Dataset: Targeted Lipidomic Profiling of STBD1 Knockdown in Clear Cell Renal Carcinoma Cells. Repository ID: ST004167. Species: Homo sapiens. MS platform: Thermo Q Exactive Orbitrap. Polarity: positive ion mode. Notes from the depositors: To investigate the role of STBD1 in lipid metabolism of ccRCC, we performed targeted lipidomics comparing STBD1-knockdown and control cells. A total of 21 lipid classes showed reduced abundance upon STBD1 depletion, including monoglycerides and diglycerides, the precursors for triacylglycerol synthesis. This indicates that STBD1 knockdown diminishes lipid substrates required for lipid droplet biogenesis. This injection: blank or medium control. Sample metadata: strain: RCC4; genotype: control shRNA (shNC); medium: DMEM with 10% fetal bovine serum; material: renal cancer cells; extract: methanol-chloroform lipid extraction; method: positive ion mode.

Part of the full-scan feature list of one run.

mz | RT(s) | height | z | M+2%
489.9450 | 641 | 6.4e4 | 2 | -
841.5801 | 641 | 6.1e4 | - | -
992.5667 | 641 | 5.9e4 | - | -
255.1953 | 641 | 5.6e4 | - | -
311.2216 | 641 | 5.2e4 | - | -
848.6146 | 641 | 5.1e4 | - | -
866.5905 | 641 | 4.7e4 | - | -
283.1751 | 641 | 4.6e4 | - | -
384.3344 | 641 | 4.5e4 | - | -
731.7137 | 641 | 4.3e4 | - | -
1005.5396 | 641 | 3.4e4 | - | -
241.1431 | 641 | 2.2e4 | - | -
785.6537 | 642 | 2.3e5 | 1 | 15
1185.0433 | 642 | 1.5e5 | 1 | -
807.6353 | 642 | 1.1e5 | 1 | -
582.5828 | 642 | 1.1e5 | - | -
936.5444 | 642 | 1.0e5 | 1 | 68
930.5521 | 642 | 7.6e4 | - | -
1014.5602 | 642 | 7.4e4 | - | -
936.8011 | 642 | 6.5e4 | - | -
908.5700 | 642 | 6.0e4 | - | -
829.7988 | 642 | 5.3e4 | - | -
252.2037 | 642 | 5.3e4 | - | -
972.5903 | 642 | 5.1e4 | - | -
784.6182 | 642 | 3.9e4 | - | -
280.2350 | 642 | 3.5e4 | - | -
271.1902 | 642 | 2.6e4 | - | -
823.6054 | 644 | 2.6e5 | 2 | -
734.6060 | 644 | 2.5e5 | 1 | 19
438.4674 | 644 | 1.6e5 | - | -
620.5980 | 644 | 9.2e4 | - | -
283.1902 | 644 | 6.3e4 | - | -
1008.5428 | 644 | 6.1e4 | - | -
639.6759 | 644 | 5.9e4 | - | -
963.5638 | 644 | 5.7e4 | - | -
265.2162 | 644 | 5.5e4 | - | -
299.2217 | 644 | 4.4e4 | - | -
840.5755 | 644 | 4.3e4 | - | -
822.6011 | 645 | 2.8e5 | - | -
822.6631 | 645 | 1.6e5 | 1 | -
804.5901 | 645 | 1.6e5 | 1 | -
604.5066 | 645 | 9.1e4 | - | -
216.9226 | 645 | 4.3e4 | - | -
579.6191 | 647 | 1.3e5 | - | -
778.6555 | 647 | 8.8e4 | - | -
720.5545 | 649 | 3.9e5 | 1 | 12
615.4962 | 649 | 1.7e5 | 1 | -
288.9218 | 649 | 9.6e4 | - | -
742.5361 | 649 | 8.5e4 | 1 | -
701.4105 | 650 | 3.0e4 | - | -
804.6328 | 652 | 3.8e5 | 1 | 13
641.5120 | 652 | 1.8e5 | 1 | -
782.6507 | 652 | 9.2e4 | - | -
622.6615 | 652 | 7.5e4 | 1 | -
657.4858 | 652 | 4.1e4 | - | -
798.6370 | 653 | 4.4e5 | 1 | 11
1468.9266 | 653 | 4.2e5 | 1 | 42
1490.9085 | 653 | 3.9e5 | 1 | 43
756.6350 | 653 | 2.7e5 | 1 | -
782.6040 | 653 | 2.1e5 | 1 | -
820.6207 | 653 | 1.8e5 | 1 | -
776.5585 | 653 | 1.4e5 | 1 | -
738.6229 | 653 | 1.0e5 | 1 | -
395.9070 | 653 | 5.4e4 | - | -
636.5568 | 653 | 4.9e4 | - | -
799.5436 | 653 | 4.5e4 | - | -
733.7512 | 653 | 3.2e4 | - | -
576.4185 | 653 | 2.8e4 | - | -
344.3161 | 653 | 2.4e4 | - | -
297.2061 | 653 | 2.1e4 | - | -
442.4011 | 653 | 2.0e4 | - | -
840.6489 | 655 | 3.9e5 | 1 | 14
1492.1325 | 655 | 3.2e5 | 1 | 40
1514.1141 | 655 | 3.2e5 | 1 | 37
858.5215 | 655 | 2.7e5 | 1 | 12
1558.0777 | 655 | 2.1e5 | 1 | 52
847.6904 | 655 | 1.8e5 | 1 | -
1536.0961 | 655 | 1.7e5 | 1 | 68
1578.1450 | 655 | 1.5e5 | 1 | 40
677.6920 | 655 | 1.2e5 | - | -
852.5046 | 655 | 9.3e4 | 1 | -
665.5086 | 655 | 8.1e4 | - | -
786.6382 | 655 | 6.3e4 | - | -
1605.1643 | 655 | 5.5e4 | - | -
1557.1702 | 655 | 5.4e4 | - | -
806.5087 | 655 | 5.0e4 | - | -
1535.1812 | 655 | 4.8e4 | - | -
428.3851 | 655 | 4.8e4 | - | -
875.5113 | 655 | 4.7e4 | - | -
920.4921 | 655 | 4.3e4 | 1 | -
246.2426 | 655 | 4.1e4 | - | -
674.6559 | 655 | 3.8e4 | - | -
592.5667 | 655 | 3.7e4 | - | -
460.2697 | 655 | 3.6e4 | - | -
385.3501 | 655 | 3.4e4 | - | -
764.7765 | 655 | 2.6e4 | - | -
330.3366 | 655 | 2.5e4 | - | -
314.2771 | 655 | 2.4e4 | - | -
211.1327 | 655 | 2.4e4 | - | -
429.4055 | 655 | 1.9e4 | - | -
794.5669 | 656 | 1.8e5 | 1 | -
776.6198 | 656 | 1.8e5 | 1 | -
862.6301 | 656 | 1.3e5 | 1 | -
980.7015 | 656 | 1.2e5 | - | -
614.5493 | 656 | 1.1e5 | - | -
824.6537 | 656 | 9.0e4 | 1 | -
784.5262 | 656 | 8.5e4 | 1 | -
816.5500 | 656 | 8.3e4 | 1 | -
665.5362 | 656 | 8.2e4 | - | -
787.6707 | 656 | 7.5e4 | - | -
848.4928 | 656 | 7.3e4 | 1 | 49
369.3515 | 656 | 7.3e4 | - | -
738.5415 | 656 | 5.9e4 | - | -
1518.1457 | 656 | 5.8e4 | - | -
830.5229 | 656 | 5.1e4 | - | -
631.5658 | 656 | 4.9e4 | - | -
888.5053 | 656 | 3.7e4 | - | -
1562.1130 | 656 | 3.6e4 | - | -
707.7972 | 656 | 3.5e4 | - | -
640.5657 | 656 | 2.7e4 | - | -
694.4963 | 656 | 2.6e4 | - | -
512.5045 | 656 | 2.3e4 | - | -
358.3680 | 656 | 2.2e4 | - | -
910.4881 | 656 | 2.1e4 | - | -
550.6293 | 656 | 2.0e4 | - | -
716.5594 | 658 | 2.7e5 | 1 | -
563.4436 | 658 | 1.2e5 | 1 | -
846.6328 | 658 | 8.4e4 | 1 | -
926.5097 | 658 | 7.6e4 | 1 | -
806.8199 | 658 | 7.3e4 | 1 | -
761.6548 | 658 | 6.5e4 | 1 | -
632.6346 | 658 | 6.0e4 | - | -
790.6562 | 658 | 4.6e4 | 1 | -
916.4803 | 658 | 4.4e4 | - | -
884.5370 | 658 | 2.5e4 | - | -
984.4682 | 658 | 2.3e4 | - | -
791.8105 | 658 | 2.2e4 | - | -
1265.8480 | 660 | 2.8e5 | 1 | 36
1287.8300 | 660 | 2.3e5 | 1 | -
808.6670 | 660 | 1.5e5 | - | -
647.5022 | 660 | 5.4e4 | - | -
994.4980 | 660 | 4.1e4 | 1 | -
794.6861 | 660 | 4.0e4 | - | -
489.9450 | 660 | 3.7e4 | - | -
988.4794 | 660 | 3.4e4 | - | -
623.5012 | 660 | 2.8e4 | - | -
1062.4850 | 660 | 2.6e4 | - | -
612.5925 | 660 | 2.4e4 | - | -
662.6068 | 661 | 1.4e5 | 1 | -
662.6932 | 661 | 6.7e4 | 1 | -
739.5717 | 661 | 6.0e4 | - | -
537.5224 | 661 | 2.3e4 | - | -
623.6453 | 663 | 6.0e4 | 1 | -
577.4812 | 663 | 4.7e4 | - | -
454.9229 | 664 | 7.7e4 | - | -
599.4918 | 664 | 5.8e4 | 2 | -
438.1974 | 664 | 3.0e4 | - | -
733.7280 | 664 | 2.9e4 | - | -
673.5161 | 664 | 2.9e4 | - | -
666.4639 | 664 | 2.4e4 | - | -
821.6545 | 664 | 2.2e4 | - | -
1198.0928 | 666 | 4.4e5 | 1 | 32
605.5857 | 666 | 1.9e5 | - | -
678.5281 | 666 | 1.8e5 | 1 | -
799.6709 | 666 | 1.1e5 | 1 | -
668.4995 | 666 | 9.8e4 | - | -
299.2582 | 666 | 8.8e4 | - | -
570.5482 | 666 | 7.3e4 | - | -
346.3334 | 666 | 5.4e4 | - | -
813.6856 | 666 | 5.0e4 | 1 | -
757.5941 | 666 | 5.0e4 | - | -
625.5080 | 666 | 4.4e4 | - | -
1197.7971 | 666 | 2.9e4 | - | -
723.5325 | 666 | 1.8e4 | - | -
603.4970 | 668 | 1.1e5 | 1 | -
667.5279 | 668 | 1.0e5 | 1 | -
848.6544 | 668 | 8.2e4 | 1 | -
866.6646 | 668 | 7.3e4 | - | -
461.9307 | 668 | 4.1e4 | - | -
352.8978 | 668 | 3.5e4 | - | -
662.5718 | 668 | 2.3e4 | - | -
488.8731 | 668 | 1.9e4 | - | -
798.6012 | 669 | 7.4e4 | 1 | -
568.5674 | 671 | 3.5e5 | 1 | -
565.5678 | 671 | 1.7e5 | 1 | -
587.5497 | 671 | 1.0e5 | 1 | -
666.6410 | 671 | 9.2e4 | 1 | -
666.5808 | 671 | 8.3e4 | 1 | -
666.6875 | 671 | 7.0e4 | 1 | -
629.5139 | 671 | 5.7e4 | 1 | -
804.5918 | 671 | 4.2e4 | - | -
661.6151 | 671 | 2.9e4 | - | -
790.5620 | 671 | 2.9e4 | - | -
776.7726 | 671 | 2.6e4 | - | -
933.6930 | 671 | 2.5e4 | - | -
1134.7896 | 673 | 4.3e5 | 1 | 26
1156.7711 | 673 | 3.8e5 | 1 | 27
649.5175 | 673 | 1.9e5 | 1 | -
780.5910 | 673 | 1.5e5 | 1 | -
630.6191 | 673 | 7.4e4 | - | -
1116.7795 | 673 | 7.4e4 | - | -
665.4919 | 673 | 4.5e4 | - | -
802.5764 | 673 | 3.7e4 | 1 | -
824.5565 | 673 | 2.9e4 | - | -
218.9198 | 673 | 2.2e4 | - | -
626.5881 | 673 | 1.8e4 | - | -
802.6331 | 674 | 3.2e5 | 1 | -
754.5758 | 674 | 2.0e5 | 1 | -
828.6489 | 674 | 1.6e5 | 1 | -
824.6151 | 674 | 6.4e4 | 1 | -
660.6779 | 674 | 4.5e4 | - | -
850.6304 | 674 | 3.4e4 | - | -
369.2638 | 674 | 1.8e4 | - | -
806.6490 | 676 | 1.6e5 | 1 | -
1130.7557 | 676 | 1.2e5 | 1 | -
1108.7736 | 676 | 1.1e5 | 1 | -
784.6669 | 676 | 6.6e4 | 1 | -
668.6557 | 676 | 5.1e4 | - | -
867.6675 | 676 | 4.9e4 | - | -
607.5999 | 676 | 4.7e4 | - | -
651.6771 | 678 | 4.0e5 | 1 | 10
780.6333 | 678 | 3.3e5 | 1 | -
758.6514 | 678 | 1.2e5 | - | -
794.6046 | 678 | 1.1e5 | 1 | -
536.6139 | 678 | 6.2e4 | - | -
701.4103 | 678 | 2.6e4 | - | -
828.5898 | 679 | 1.3e5 | 1 | -
717.5655 | 679 | 1.3e5 | - | -
850.5719 | 679 | 1.0e5 | 1 | 26
731.7146 | 679 | 6.6e4 | 1 | -
712.6101 | 679 | 5.4e4 | - | -
649.5394 | 679 | 5.0e4 | - | -
918.5580 | 679 | 3.5e4 | - | -
691.5282 | 681 | 2.0e5 | 1 | -
686.5730 | 681 | 7.3e4 | - | -
707.4987 | 681 | 6.3e4 | - | -
602.5491 | 681 | 5.0e4 | - | -
899.7399 | 681 | 4.0e4 | - | -
822.6016 | 681 | 2.8e4 | - | -
453.1681 | 681 | 2.3e4 | - | -
414.8682 | 681 | 2.2e4 | - | -
498.9018 | 681 | 1.9e4 | - | -
399.3088 | 681 | 1.8e4 | - | -
721.5081 | 683 | 2.6e4 | - | -
906.5792 | 683 | 2.3e4 | - | -
243.9417 | 683 | 1.9e4 | - | -
618.5803 | 684 | 3.4e5 | 1 | -
818.6487 | 684 | 3.0e5 | 1 | 14
796.6661 | 684 | 9.7e4 | - | -
838.5919 | 684 | 6.2e4 | 1 | -
778.6561 | 684 | 5.9e4 | - | -
810.6820 | 684 | 3.0e4 | - | -
932.5948 | 684 | 2.6e4 | - | -
297.2061 | 684 | 2.1e4 | - | -
202.1075 | 684 | 1.8e4 | - | -
704.5591 | 686 | 2.3e5 | 1 | -
850.6703 | 686 | 2.0e5 | 1 | 19
854.5781 | 686 | 2.7e4 | 1 | -
854.6638 | 686 | 2.3e4 | - | -
611.5613 | 688 | 1.1e5 | - | -
792.6326 | 688 | 9.9e4 | 1 | -
824.6557 | 688 | 9.4e4 | - | -
636.6406 | 688 | 8.2e4 | - | -
726.5408 | 688 | 6.9e4 | 1 | -
864.6069 | 688 | 6.7e4 | 1 | -
646.5986 | 688 | 3.8e4 | - | -
208.1333 | 688 | 2.2e4 | - | -
353.2686 | 688 | 2.0e4 | - | -
280.2636 | 688 | 1.9e4 | - | -
217.1051 | 688 | 1.8e4 | - | -
770.6041 | 689 | 3.8e5 | 1 | -
785.2330 | 689 | 1.6e5 | 1 | 64
480.5142 | 689 | 8.0e4 | - | -
1062.7039 | 689 | 7.1e4 | - | -
832.6641 | 689 | 6.9e4 | 1 | -
1052.6761 | 689 | 5.9e4 | 1 | -
778.5725 | 689 | 5.0e4 | - | -
812.5932 | 689 | 4.9e4 | 1 | -
688.5882 | 689 | 4.6e4 | - | -
800.5550 | 689 | 2.9e4 | - | -
227.1641 | 689 | 2.0e4 | - | -
325.2737 | 689 | 1.8e4 | - | -
774.5398 | 691 | 4.5e5 | 1 | -
954.7246 | 691 | 2.1e5 | 1 | -
808.6214 | 691 | 1.6e5 | 1 | -
630.6188 | 691 | 1.6e5 | 1 | -
693.5411 | 691 | 1.5e5 | 1 | -
756.5908 | 691 | 1.4e5 | 1 | -
842.5269 | 691 | 1.4e5 | 1 | -
593.4548 | 691 | 1.3e5 | 1 | -
693.5663 | 691 | 1.2e5 | - | -
369.3518 | 691 | 9.1e4 | - | -
910.5135 | 691 | 7.3e4 | 1 | -
648.6290 | 691 | 7.1e4 | 1 | -
589.5559 | 691 | 6.2e4 | 1 | -
900.4852 | 691 | 5.5e4 | - | -
480.3088 | 691 | 5.0e4 | - | -
462.2979 | 691 | 4.6e4 | - | -
822.6354 | 691 | 4.4e4 | - | -
801.6880 | 691 | 4.0e4 | - | -
831.6951 | 691 | 3.9e4 | - | -
836.5089 | 691 | 3.5e4 | - | -
681.6876 | 691 | 3.0e4 | - | -
588.4988 | 691 | 2.7e4 | - | -
978.5010 | 691 | 2.6e4 | - | -
261.2212 | 691 | 2.2e4 | - | -
859.5160 | 691 | 2.0e4 | - | -
206.1175 | 691 | 2.0e4 | - | -
442.4007 | 691 | 1.9e4 | - | -
946.7199 | 692 | 4.0e5 | 1 | 19
406.3294 | 692 | 2.6e5 | 1 | -
677.5700 | 692 | 1.6e5 | 1 | -
832.4974 | 692 | 5.9e4 | - | -
830.6028 | 692 | 3.4e4 | 1 | -
918.6954 | 692 | 3.4e4 | 1 | -
781.5942 | 692 | 2.8e4 | - | -
392.2890 | 692 | 2.8e4 | - | -
809.5876 | 692 | 2.0e4 | - | -
279.0934 | 692 | 1.9e4 | - | -
225.1484 | 692 | 1.9e4 | - | -
471.4525 | 692 | 1.8e4 | - | -
928.7091 | 694 | 8.4e4 | - | -
719.5589 | 694 | 8.3e4 | 1 | -
625.5174 | 694 | 6.9e4 | - | -
727.4715 | 694 | 3.8e4 | - | -
372.3474 | 694 | 2.3e4 | - | -
659.4841 | 696 | 2.6e5 | 1 | -
651.5323 | 696 | 2.4e5 | 1 | -
551.5039 | 696 | 1.2e5 | 1 | -
649.4554 | 696 | 7.3e4 | - | -
653.4669 | 696 | 5.9e4 | - | -
721.4547 | 696 | 5.8e4 | - | -
665.6924 | 697 | 3.9e5 | 1 | -
607.4705 | 697 | 3.4e5 | 1 | 8
706.5751 | 697 | 2.6e5 | 1 | 9
800.6527 | 697 | 1.6e5 | 1 | 10
1136.8049 | 697 | 1.2e5 | 1 | -
1158.7856 | 697 | 1.0e5 | - | -
728.5572 | 697 | 7.5e4 | 1 | -
586.5410 | 697 | 5.5e4 | - | -
895.6252 | 697 | 3.2e4 | - | -
1039.6296 | 697 | 2.1e4 | - | -
694.4974 | 697 | 2.0e4 | - | -
225.1848 | 697 | 1.8e4 | - | -
410.8565 | 697 | 1.8e4 | - | -
755.6193 | 697 | 1.8e4 | - | -
1186.0200 | 699 | 1.7e5 | 1 | -
903.6542 | 699 | 7.9e4 | 1 | -
872.6393 | 699 | 7.8e4 | 1 | 38
893.6264 | 699 | 3.5e4 | - | -
823.6389 | 699 | 2.0e4 | - | -
961.6131 | 699 | 1.8e4 | - | -
846.6230 | 700 | 2.3e5 | 1 | 15
612.5569 | 700 | 9.1e4 | 1 | -
868.6049 | 700 | 8.2e4 | 1 | -
758.6048 | 700 | 4.9e4 | - | -
675.4708 | 700 | 4.3e4 | - | -
971.6419 | 700 | 3.2e4 | - | -
661.6133 | 700 | 2.3e4 | - | -
663.6766 | 700 | 2.3e4 | - | -
791.5646 | 700 | 2.0e4 | - | -
633.4862 | 702 | 4.2e5 | 1 | -
693.5652 | 702 | 2.8e5 | 1 | 11
754.5719 | 702 | 2.5e5 | 1 | -
693.5425 | 702 | 2.0e5 | 1 | -
809.6522 | 702 | 1.8e5 | 1 | 15
662.5724 | 702 | 1.7e5 | - | -
683.5016 | 702 | 1.4e5 | - | -
651.5545 | 702 | 1.3e5 | - | -
776.5545 | 702 | 1.3e5 | 1 | -
1212.0354 | 702 | 1.2e5 | 1 | -
685.4996 | 702 | 9.4e4 | 1 | -
339.2896 | 702 | 8.6e4 | - | -
995.7212 | 702 | 8.1e4 | - | -
973.7383 | 702 | 6.7e4 | - | -
688.5851 | 702 | 5.9e4 | - | -
591.5709 | 702 | 4.4e4 | - | -
844.5418 | 702 | 4.0e4 | - | -
577.5202 | 702 | 3.1e4 | - | -
679.4831 | 702 | 3.1e4 | - | -
575.5022 | 702 | 2.4e4 | - | -
779.5757 | 702 | 2.4e4 | - | -
342.3089 | 702 | 2.3e4 | - | -
920.6434 | 702 | 1.9e4 | - | -
272.9444 | 702 | 1.9e4 | - | -
269.1747 | 702 | 1.8e4 | - | -
739.7169 | 704 | 2.8e5 | 1 | 15
625.6420 | 704 | 1.2e5 | 1 | -
812.6173 | 704 | 9.1e4 | 1 | -
709.5157 | 704 | 6.1e4 | - | -
716.7341 | 704 | 4.2e4 | - | -
877.6401 | 704 | 3.9e4 | - | -
1239.0554 | 704 | 3.5e4 | - | -
649.6611 | 704 | 2.9e4 | - | -
893.6827 | 704 | 2.4e4 | - | -
880.6026 | 704 | 2.1e4 | - | -
356.2793 | 704 | 1.9e4 | - | -
916.6025 | 704 | 1.8e4 | - | -
638.5729 | 705 | 9.4e4 | 1 | -
890.5869 | 705 | 3.4e4 | 1 | -
